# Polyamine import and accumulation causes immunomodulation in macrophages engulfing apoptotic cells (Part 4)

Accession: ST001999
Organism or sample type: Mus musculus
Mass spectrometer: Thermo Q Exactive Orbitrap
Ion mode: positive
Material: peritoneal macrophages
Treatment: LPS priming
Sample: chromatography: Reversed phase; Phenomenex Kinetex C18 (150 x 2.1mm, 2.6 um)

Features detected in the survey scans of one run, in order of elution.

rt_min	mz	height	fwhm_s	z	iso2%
3.27	179.084	2.4e4	4	-	-
3.28	112.051	7.3e5	3	-	-
3.28	274.273	3.8e5	5	-	-
3.28	158.964	1.9e5	17	-	-
3.28	226.951	1.9e5	12	-	-
3.28	196.865	7.6e4	18	-	-
3.28	113.067	6.3e4	2	-	-
3.28	284.909	6.2e4	6	-	-
3.28	274.880	5.2e4	6	-	-
3.28	284.294	3.7e4	3	-	-
3.28	352.896	3.1e4	7	-	-
3.28	362.925	2.6e4	8	-	-
3.28	314.778	3.3e4	14	-	-
3.28	130.097	2.8e4	5	-	-
3.28	258.817	2.7e4	10	-	-
3.29	132.055	7.5e4	2	-	-
3.29	159.066	5.3e4	5	-	-
3.29	83.040	3.9e4	6	-	-
3.29	189.077	2.4e4	4	-	-
3.30	138.906	7.8e4	20	-	-
3.30	310.309	7.7e4	3	-	-
3.30	282.278	2.8e4	10	-	-
3.30	179.101	2.7e4	2	-	-
3.30	148.050	2.2e4	2	-	-
3.30	176.081	2.2e4	3	-	-
3.31	95.061	1.0e6	3	-	-
3.31	92.035	9.7e4	7	-	-
3.31	140.076	7.6e4	4	-	-
3.31	117.030	7.5e4	6	-	-
3.31	140.077	7.3e4	2	-	-
3.31	139.061	4.9e4	3	-	-
3.31	121.059	3.4e4	6	-	-
3.31	192.124	2.4e4	12	-	-
3.31	148.074	2.0e4	3	-	-
3.31	190.072	1.9e4	3	-	-
3.32	126.103	2.7e5	33	-	-
3.32	128.118	1.7e5	33	-	-
3.32	164.094	3.6e4	1	-	-
3.32	74.061	7.6e5	6	-	-
3.32	82.053	2.7e5	1	-	-
